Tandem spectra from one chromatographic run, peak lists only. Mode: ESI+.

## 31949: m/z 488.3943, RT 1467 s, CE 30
117.807 / 99; 101.751 / 86; 71.293 / 100; 64.649 / 84

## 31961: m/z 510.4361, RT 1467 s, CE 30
495.228 / 85; 477.918 / 99; 475.151 / 94; 470.319 / 83; 449.464 / 92
434.781 / 79; 430.251 / 94; 392.707 / 96; 358.009 / 92; 356.850 / 99
353.113 / 81; 340.410 / 87; 331.394 / 92; 327.362 / 85; 318.286 / 79
307.167 / 82; 291.236 / 89; 244.182 / 78; 243.178 / 89; 234.197 / 84
215.176 / 90; 211.937 / 80; 206.953 / 82; 199.017 / 91; 198.861 / 98
182.214 / 91; 166.925 / 82; 133.086 / 95; 121.026 / 96; 105.127 / 100
104.894 / 91; 97.979 / 76; 96.931 / 83; 74.966 / 92; 59.930 / 99
55.050 / 92

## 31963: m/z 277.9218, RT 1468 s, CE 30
253.879 / 26; 146.154 / 35; 142.153 / 29; 110.076 / 25; 107.967 / 100

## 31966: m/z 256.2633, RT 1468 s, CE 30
256.264 / 100; 194.009 / 10

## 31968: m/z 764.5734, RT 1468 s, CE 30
577.289 / 3; 375.294 / 3; 168.929 / 3; 102.127 / 100; 92.952 / 3

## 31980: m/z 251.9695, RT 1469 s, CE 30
176.727 / 19; 162.534 / 21; 158.343 / 22; 151.861 / 21; 133.143 / 23
112.472 / 20; 102.127 / 100; 72.452 / 20

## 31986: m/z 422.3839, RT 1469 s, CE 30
293.712 / 80; 235.426 / 89; 80.811 / 100; 65.637 / 79; 64.669 / 72

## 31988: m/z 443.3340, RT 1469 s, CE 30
443.338 / 100; 372.309 / 20; 210.111 / 21; 143.922 / 22; 87.105 / 19

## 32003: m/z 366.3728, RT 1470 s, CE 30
366.374 / 100; 326.940 / 51; 231.561 / 48; 131.865 / 57; 69.767 / 46

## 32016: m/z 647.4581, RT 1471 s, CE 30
647.461 / 100; 491.100 / 14; 301.251 / 15; 87.044 / 13

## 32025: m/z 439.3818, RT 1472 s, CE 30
394.610 / 97; 362.844 / 82; 274.156 / 100; 163.072 / 87; 136.390 / 87
101.533 / 92

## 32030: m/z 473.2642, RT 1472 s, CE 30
383.004 / 21; 166.431 / 24; 111.525 / 22; 78.646 / 20; 61.375 / 24
59.060 / 100

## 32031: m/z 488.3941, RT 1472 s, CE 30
297.152 / 88; 254.227 / 100; 112.631 / 98; 81.382 / 95; 74.345 / 92

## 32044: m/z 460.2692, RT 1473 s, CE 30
383.317 / 63; 159.065 / 100; 119.085 / 47; 103.953 / 20

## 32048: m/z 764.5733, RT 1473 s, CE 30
487.860 / 4; 479.526 / 3; 104.027 / 3; 102.127 / 100

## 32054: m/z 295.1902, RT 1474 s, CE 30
122.369 / 88; 62.708 / 96; 59.758 / 100; 52.825 / 94

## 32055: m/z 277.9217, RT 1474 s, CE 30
189.696 / 25; 171.251 / 27; 146.155 / 29; 107.967 / 100; 101.556 / 23
96.205 / 25; 55.550 / 26

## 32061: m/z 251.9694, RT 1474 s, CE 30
198.235 / 26; 102.906 / 22; 102.775 / 24; 102.128 / 100; 69.628 / 22

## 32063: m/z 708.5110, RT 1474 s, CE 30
663.452 / 38; 607.394 / 62; 551.330 / 100; 495.267 / 96; 480.839 / 23
301.245 / 22; 115.013 / 25; 101.103 / 22

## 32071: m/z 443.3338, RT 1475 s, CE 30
443.334 / 100; 270.059 / 19; 167.922 / 17; 85.116 / 16

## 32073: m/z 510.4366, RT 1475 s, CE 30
401.817 / 79; 358.364 / 79; 284.296 / 84; 280.061 / 100; 201.873 / 70

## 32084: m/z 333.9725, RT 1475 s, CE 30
326.056 / 80; 294.544 / 64; 104.992 / 100; 93.522 / 69; 72.798 / 72
64.304 / 65

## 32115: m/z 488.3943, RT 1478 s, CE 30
255.040 / 100; 148.571 / 85; 105.196 / 87; 94.309 / 85

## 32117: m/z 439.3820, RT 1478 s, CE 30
323.898 / 85; 215.604 / 100; 201.867 / 82; 173.514 / 76; 169.521 / 81
108.073 / 81

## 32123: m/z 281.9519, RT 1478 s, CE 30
279.069 / 39; 205.826 / 44; 104.992 / 100

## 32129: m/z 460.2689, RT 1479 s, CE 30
383.316 / 70; 159.065 / 100; 135.080 / 19; 119.085 / 47

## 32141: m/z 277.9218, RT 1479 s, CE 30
146.155 / 24; 128.701 / 29; 107.967 / 100; 102.691 / 23; 95.688 / 24
94.772 / 27

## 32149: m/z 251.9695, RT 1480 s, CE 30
102.127 / 100; 91.228 / 16; 88.112 / 22; 72.240 / 21; 69.917 / 19
51.333 / 18

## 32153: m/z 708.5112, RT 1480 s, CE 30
607.391 / 66; 551.327 / 57; 495.268 / 100; 213.974 / 27; 100.961 / 29

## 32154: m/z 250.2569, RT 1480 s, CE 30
133.142 / 98; 132.138 / 100; 118.122 / 31; 56.061 / 17

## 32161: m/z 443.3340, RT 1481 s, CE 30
443.335 / 100; 320.794 / 16; 231.134 / 14; 71.353 / 13

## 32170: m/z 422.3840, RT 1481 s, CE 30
196.204 / 86; 169.924 / 94; 163.300 / 85; 109.904 / 100; 81.497 / 96
63.464 / 87

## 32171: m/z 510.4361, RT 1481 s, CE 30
308.018 / 83; 124.962 / 74; 104.008 / 74; 89.060 / 100

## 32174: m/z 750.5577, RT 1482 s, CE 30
529.217 / 2; 454.063 / 3; 447.851 / 3; 433.153 / 2; 358.847 / 2
273.139 / 2; 219.985 / 2; 208.939 / 2; 147.020 / 2; 88.112 / 100
82.870 / 2

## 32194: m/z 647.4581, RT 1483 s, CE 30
647.458 / 100; 345.478 / 13; 112.796 / 12; 110.066 / 12; 107.675 / 13
72.744 / 13

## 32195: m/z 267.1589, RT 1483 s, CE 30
208.213 / 84; 190.146 / 90; 103.980 / 100; 66.269 / 83

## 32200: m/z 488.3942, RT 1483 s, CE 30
184.701 / 86; 141.366 / 79; 119.351 / 100; 114.296 / 91; 81.486 / 79
71.035 / 82; 59.667 / 79

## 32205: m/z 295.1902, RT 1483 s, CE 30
171.498 / 99; 98.910 / 100; 79.440 / 86; 63.816 / 79; 59.366 / 74
56.618 / 76

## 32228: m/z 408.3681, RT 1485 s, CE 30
266.297 / 93; 195.122 / 100; 159.093 / 98; 98.027 / 94; 87.889 / 87
52.024 / 89

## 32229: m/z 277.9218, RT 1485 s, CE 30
222.529 / 44; 146.154 / 63; 107.967 / 100; 82.702 / 39; 71.131 / 41
62.185 / 37; 50.835 / 39

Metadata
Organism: Caenorhabditis elegans
Mass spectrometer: Thermo Orbitrap ID-X Tribrid
Study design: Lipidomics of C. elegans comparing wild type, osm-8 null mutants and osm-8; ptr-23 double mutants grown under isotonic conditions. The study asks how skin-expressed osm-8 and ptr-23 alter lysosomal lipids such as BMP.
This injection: method: positive mode lipidomics, C18; genotype: wild type; time: day 1 adult; material: whole worms (day 1 adults); medium: NGM plates with OP50, 51 mM NaCl
Data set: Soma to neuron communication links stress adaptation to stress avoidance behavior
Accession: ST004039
